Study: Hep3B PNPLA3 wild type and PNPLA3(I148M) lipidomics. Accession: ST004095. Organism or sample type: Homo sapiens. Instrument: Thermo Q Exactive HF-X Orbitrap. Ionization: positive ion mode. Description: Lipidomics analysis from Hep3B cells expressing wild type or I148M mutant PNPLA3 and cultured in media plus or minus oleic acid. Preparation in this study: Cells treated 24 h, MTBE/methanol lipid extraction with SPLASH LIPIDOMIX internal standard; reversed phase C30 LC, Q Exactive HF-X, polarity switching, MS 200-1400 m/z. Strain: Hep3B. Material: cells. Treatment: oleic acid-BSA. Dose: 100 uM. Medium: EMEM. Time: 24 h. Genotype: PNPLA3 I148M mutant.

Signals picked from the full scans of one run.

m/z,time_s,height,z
892.7389,1129,8.1e7,1
897.6942,1129,1.0e7,1
968.7700,1130,3.9e7,1
942.7545,1131,2.8e7,1
919.7565,1133,2.7e7,1
1469.0213,1133,2.5e7,1
816.7073,1137,4.5e7,1
842.7231,1138,7.1e7,1
847.6776,1138,9.0e6,1
790.6918,1138,9.0e6,1
771.6467,1142,1.0e7,1
944.7699,1143,4.8e7,1
740.6760,1143,2.9e7,1
792.7073,1144,1.8e8,1
766.6916,1144,1.1e8,1
994.7854,1144,4.8e7,1
918.8112,1144,2.3e7,1
918.7543,1145,4.0e7,1
968.7700,1145,3.5e7,1
797.6623,1145,1.3e7,1
892.7956,1145,1.2e7,1
1419.0055,1146,1.5e7,1
906.7543,1146,1.1e7,1
868.7386,1149,1.7e8,1
1445.0212,1149,4.0e7,1
873.6933,1149,9.4e6,1
842.7229,1150,5.5e7,1
894.7542,1151,2.3e8,1
899.7096,1151,1.2e7,1
818.7230,1154,2.0e8,1
1471.0370,1154,3.7e7,1
823.6783,1154,1.1e7,1
880.7175,1155,1.3e8,1
863.6911,1155,4.3e7,1
907.7261,1155,1.2e7,1
970.7857,1156,1.3e8,1
918.8118,1156,4.0e7,1
944.7701,1157,8.3e7,1
856.7390,1157,1.0e7,1
996.8011,1158,4.8e7,1
892.7962,1158,2.8e7,1
849.6937,1160,8.9e6,1
844.7386,1161,1.6e8,1
894.7544,1162,3.8e8,1
780.7072,1162,2.8e7,1
899.7102,1162,1.4e7,1
868.7386,1163,1.3e8,1
806.7230,1163,3.7e7,1
702.6219,1163,2.1e7,-
920.7700,1164,8.7e8,1
925.7251,1164,2.6e7,1
976.7948,1164,1.1e7,1
941.6996,1164,1.1e7,1
575.5031,1164,1.0e7,-
832.7385,1167,4.3e7,1
946.7856,1168,2.2e8,1
882.7543,1168,2.6e7,1
908.7700,1168,2.2e7,1
996.8010,1168,1.6e7,1
951.7409,1168,1.0e7,1
972.8008,1170,6.5e7,1
858.7541,1170,2.7e7,1
1421.0205,1171,9.3e6,1
1447.0367,1172,2.7e7,1
875.7096,1173,1.9e7,1
870.7542,1174,5.4e8,1
701.6189,1174,4.2e7,-
681.6502,1174,1.4e7,-
896.7697,1175,6.3e8,1
844.7384,1175,1.7e8,1
1473.0523,1175,2.3e7,1
901.7245,1175,1.6e7,1
998.8161,1176,1.9e7,-
934.7853,1179,2.5e7,1
908.7696,1180,3.4e7,1
799.6780,1180,1.1e7,1
820.7384,1180,1.1e9,1
794.7228,1180,6.4e8,1
521.4561,1180,4.3e7,1
1597.4284,1180,3.6e7,1
495.4403,1180,1.9e7,1
1571.4125,1180,1.8e7,1
825.6938,1180,1.6e7,1
768.7070,1181,1.4e8,1
549.4874,1181,5.0e7,1
1623.4436,1181,4.1e7,1
523.4724,1181,1.8e7,1
999.8190,1181,1.4e7,-
882.7545,1181,9.0e6,1
575.5029,1182,5.8e7,1
1649.4591,1182,3.6e7,1
547.4717,1182,3.3e7,1
846.7541,1183,1.1e9,1
851.7093,1183,1.4e7,1
1675.4744,1184,2.4e7,1
922.7852,1185,6.6e8,1
896.7695,1186,5.3e8,1
1725.4913,1186,1.5e7,1
1751.5066,1186,1.5e7,1
601.5184,1186,1.2e7,1
1777.5219,1186,1.1e7,1
1701.4884,1187,1.8e7,1
872.7696,1188,5.8e8,1
870.7540,1188,9.3e7,1
1024.8323,1189,4.3e7,1
577.5188,1189,2.0e7,1
573.4872,1189,1.1e7,1
998.8166,1189,4.2e7,1
910.7852,1191,6.7e7,1
884.7696,1191,6.0e7,1
877.7249,1191,1.3e7,1
914.7778,1192,1.2e7,1
903.7410,1192,1.0e7,1
936.8008,1193,2.6e7,1
972.8010,1194,3.9e7,1
953.7563,1195,1.7e7,1
1830.5548,1195,1.3e7,-
948.8014,1196,1.6e9,1
603.5343,1196,2.2e7,1
1879.5705,1196,1.5e7,1
649.5184,1196,1.3e7,1
1853.5535,1197,1.8e7,1
1803.5367,1197,1.1e7,1
1765.5228,1197,1.1e7,1
922.7858,1198,1.1e9,1
808.7386,1198,1.1e8,1
577.5188,1198,2.0e7,-
927.7423,1198,1.2e7,1
1827.5390,1198,1.1e7,1
834.7543,1198,2.3e8,1
860.7700,1198,1.9e8,1
896.7700,1199,2.6e8,1
1000.8324,1199,6.3e7,1
782.7230,1199,2.8e7,1
974.8167,1200,8.5e7,1
1026.8480,1200,1.7e7,1
1475.0678,1200,1.4e7,1
886.7856,1201,1.1e8,1
820.7387,1202,3.1e7,1
980.8257,1205,1.2e7,1
929.7565,1206,2.7e7,1
685.6240,1206,1.7e7,-
945.7301,1206,9.6e6,1
924.8012,1207,2.0e9,1
1831.5696,1207,4.9e7,1
625.5188,1207,1.9e7,1
1857.5842,1207,1.7e7,1
907.7744,1207,9.8e6,1
898.7856,1208,1.1e9,1
950.8165,1208,7.1e8,1
1805.5536,1208,4.0e7,1
912.8003,1208,1.9e7,1
1779.5378,1208,1.8e7,1
903.7411,1208,1.2e7,1
976.8316,1208,5.7e7,1
872.7697,1209,1.4e8,1
1755.5378,1209,3.0e7,1
1026.8480,1209,9.5e6,1
1729.5215,1210,1.9e7,1
828.7905,1210,1.3e7,-
853.7254,1210,1.1e7,1
848.7698,1211,1.7e9,1
829.7979,1211,2.0e8,1
549.4873,1211,9.6e7,1
1660.5361,1211,2.6e7,1
1686.5526,1211,2.1e7,1
570.5467,1211,1.2e7,1
603.5340,1212,6.6e7,1
874.7854,1213,2.2e9,1
1705.5222,1213,1.8e8,1
1679.5068,1213,1.5e8,1
1731.5374,1213,1.1e8,1
875.6883,1213,1.0e7,-
867.2697,1213,9.8e6,-
882.3989,1213,9.7e6,-
822.7540,1214,6.4e8,1
575.5030,1214,9.9e7,1
523.4718,1214,2.6e7,1
1653.4912,1215,8.0e7,1
577.5187,1215,5.6e7,1
1627.4743,1215,3.1e7,1
852.7839,1215,1.3e7,-
796.7384,1216,1.4e8,1
900.8012,1218,1.3e9,1
950.8164,1218,1.4e8,1
601.5186,1218,5.7e7,1
1757.5537,1218,4.8e7,1
551.5033,1218,2.2e7,1
924.8009,1219,1.5e8,1
964.8322,1219,1.7e7,1
879.7415,1219,1.4e7,1
938.8163,1221,4.8e7,1
898.7855,1221,3.9e7,1
1002.8485,1221,2.2e7,1
1028.8617,1221,1.4e7,1
926.8169,1222,1.0e9,1
1783.5694,1222,2.2e7,1
931.7719,1222,1.2e7,1
627.5345,1223,2.2e7,1
1809.5858,1223,2.2e7,1
1835.5992,1223,1.1e7,1
912.8011,1224,5.2e7,1
810.7541,1224,2.2e7,1
905.7565,1224,1.2e7,1
702.6217,1225,1.7e7,-
976.8325,1226,1.9e8,1
1760.5720,1226,1.8e7,1
685.6236,1226,1.6e7,-
1745.5534,1226,1.4e7,1
886.7855,1226,1.3e7,1
1054.8798,1226,1.1e7,1
888.8014,1227,9.1e8,1
589.5187,1227,3.9e7,1
1733.5531,1227,3.2e7,1
893.7569,1227,1.3e7,1
862.7857,1227,1.1e9,1
1707.5374,1227,3.2e7,1
867.7413,1227,1.3e7,1
1823.5974,1227,9.8e6,1
563.5031,1228,4.2e7,1
1797.5840,1228,1.9e7,1
836.7700,1229,4.6e8,1
1681.5223,1229,2.0e7,1
1771.5686,1229,1.9e7,1
537.4875,1229,1.1e7,1
950.8169,1230,2.1e8,1
681.6499,1230,1.2e7,-
1655.5062,1230,9.5e6,1
810.7541,1231,8.9e7,1
914.8168,1231,8.4e7,1
924.8011,1231,8.0e7,1
1002.8481,1232,4.2e7,1
978.8483,1233,1.5e9,1
983.8034,1233,2.2e7,1
1939.6644,1233,1.7e7,1
1005.8625,1234,3.1e7,1
679.5659,1234,1.2e7,1
952.8327,1235,1.3e9,1
1913.6478,1235,2.4e7,1
1887.6317,1235,2.0e7,1
957.7880,1235,1.8e7,1
1862.6194,1235,1.3e7,1
926.8168,1236,4.8e8,1
850.7855,1236,9.4e7,1
940.8322,1236,5.8e7,1
1004.8628,1236,3.3e7,-
1837.6157,1237,1.3e7,1
714.6176,1237,1.0e7,-
1811.6014,1238,3.3e7,1
907.7720,1238,2.4e7,1
958.8409,1238,1.1e7,1
902.8168,1239,3.9e9,1
1787.6005,1240,4.6e8,1
603.5342,1240,2.6e8,1
910.7987,1240,1.1e7,-
894.9347,1241,1.1e7,-
1786.5897,1241,9.0e6,-
1761.5850,1242,3.9e8,1
1735.5690,1243,2.9e8,1
876.8009,1244,2.3e9,1
1709.5537,1245,1.9e8,1
577.5186,1245,1.7e8,1
850.7853,1245,1.4e9,1
1683.5379,1245,1.3e8,1
551.5029,1246,1.2e8,1
1657.5217,1246,6.1e7,1
978.8478,1246,1.7e7,1
855.7416,1246,1.1e7,1
629.5503,1246,1.0e7,1
824.7697,1247,8.5e8,1
928.8322,1247,4.3e8,1
1631.5063,1247,2.9e7,1
829.7242,1247,1.0e7,1
549.4874,1247,1.0e7,-
952.8323,1249,3.2e7,1
966.8482,1249,2.1e7,1
1814.6181,1249,1.3e7,1
914.8172,1249,1.1e7,1
907.7711,1249,9.1e6,1
1749.5844,1250,9.0e6,1
888.8012,1252,1.1e7,1
980.8637,1253,6.4e8,1
985.8190,1253,9.8e6,1
954.8480,1253,3.9e8,1
1853.6466,1253,1.1e7,1
369.3514,1253,9.8e6,1
916.8325,1254,5.5e8,1
1004.8636,1254,3.3e7,1
940.8319,1254,2.5e7,1
617.5499,1254,1.5e7,1
1790.6195,1255,1.9e7,1
1827.6330,1255,1.1e7,1
890.8169,1256,1.2e9,1
1763.6011,1256,2.8e7,1
895.7729,1256,2.2e7,1
914.8173,1256,1.1e7,-
591.5344,1257,3.7e7,1
942.8474,1257,3.2e7,1
1737.5858,1257,2.4e7,1
978.8479,1257,2.4e7,1
946.8412,1257,1.2e7,1
864.8012,1259,6.8e8,1
869.7566,1259,1.6e7,1
1711.5694,1259,1.5e7,1
1006.8793,1260,3.3e8,1
565.5186,1260,1.7e7,1
838.7854,1261,2.2e8,1
968.8635,1262,3.0e7,1
952.8324,1262,1.6e7,1
980.8637,1262,3.7e8,1
1032.8943,1262,2.6e7,1
702.6218,1262,1.9e7,-
985.8187,1262,1.1e7,1
935.8031,1265,3.0e7,1
986.8722,1265,1.6e7,1
1843.6630,1266,2.3e8,1
204.9587,1266,1.0e7,-
930.8479,1267,3.1e9,1
631.5653,1267,9.3e7,1
603.5341,1267,5.2e7,1
1817.6475,1269,1.9e8,1
1791.6321,1269,1.7e8,1
912.8453,1269,8.9e6,-
904.8322,1270,2.3e9,1
909.7883,1270,1.7e7,1
928.8318,1270,1.6e7,1
1765.6162,1271,1.4e8,1
605.5498,1271,1.0e8,1
960.8572,1271,9.7e6,1
577.5185,1272,4.7e7,1
878.8166,1273,2.1e9,1
1739.6002,1273,1.0e8,1
883.7718,1273,2.3e7,1
934.8430,1273,9.4e6,1
579.5342,1274,9.2e7,1
1713.5845,1274,6.4e7,1
852.8010,1275,1.1e9,1
551.5028,1275,3.5e7,1
1687.5685,1275,3.5e7,1
857.7560,1276,2.3e7,1
908.8258,1276,9.2e6,1
1008.8947,1277,1.5e8,1
369.3513,1277,1.5e8,1
666.6186,1277,2.5e7,1
1263.1709,1277,1.5e7,1
944.8637,1279,1.9e8,1
982.8792,1279,1.4e8,1
956.8635,1279,9.1e7,1
692.6336,1279,2.4e7,1
866.8167,1281,4.4e7,1
1032.8947,1281,3.3e7,1
902.8173,1281,1.2e7,1
876.8011,1281,9.1e6,1
918.8483,1282,3.5e8,1
701.6185,1282,4.0e7,-
718.6487,1282,1.9e7,1
923.8034,1282,1.5e7,1
1006.8792,1283,1.8e7,1
970.8790,1284,1.1e7,1
892.8326,1285,3.0e8,1
1034.9097,1285,4.2e7,1
897.7877,1285,1.9e7,1
866.8168,1287,1.3e8,1
744.6647,1290,9.5e7,1
369.3513,1290,8.1e7,1
985.8967,1291,8.1e7,1
963.8350,1291,2.5e7,1
1471.2960,1291,1.4e7,1
631.5654,1291,1.4e7,1
1014.9048,1291,1.2e7,1
958.8793,1292,1.5e9,1
1899.7261,1292,4.0e7,1
659.5967,1292,2.8e7,1
1685.5113,1292,1.9e7,1
603.5344,1292,1.2e7,1
1873.7103,1293,3.6e7,1
577.5188,1293,8.9e6,1
932.8637,1294,1.3e9,1
1847.6947,1294,3.4e7,1
937.8192,1295,2.2e7,1
605.5498,1295,1.3e7,1
988.8894,1295,1.2e7,1
1821.6794,1296,2.6e7,1
633.5809,1296,2.1e7,1
984.8941,1297,9.3e7,-
956.8636,1297,1.0e7,1
906.8481,1298,8.0e8,1
911.8032,1298,2.4e7,1
1795.6627,1298,1.7e7,1
962.8731,1298,1.3e7,1
1769.6464,1300,1.1e7,1
880.8325,1300,5.8e8,1
1010.9102,1300,3.1e7,1
579.5344,1300,2.4e7,1
885.7879,1300,2.1e7,1
607.5656,1300,1.9e7,1
1036.9251,1300,1.6e7,1
936.8589,1300,9.1e6,1
1333.3217,1302,9.5e7,1
972.8950,1302,3.3e7,1
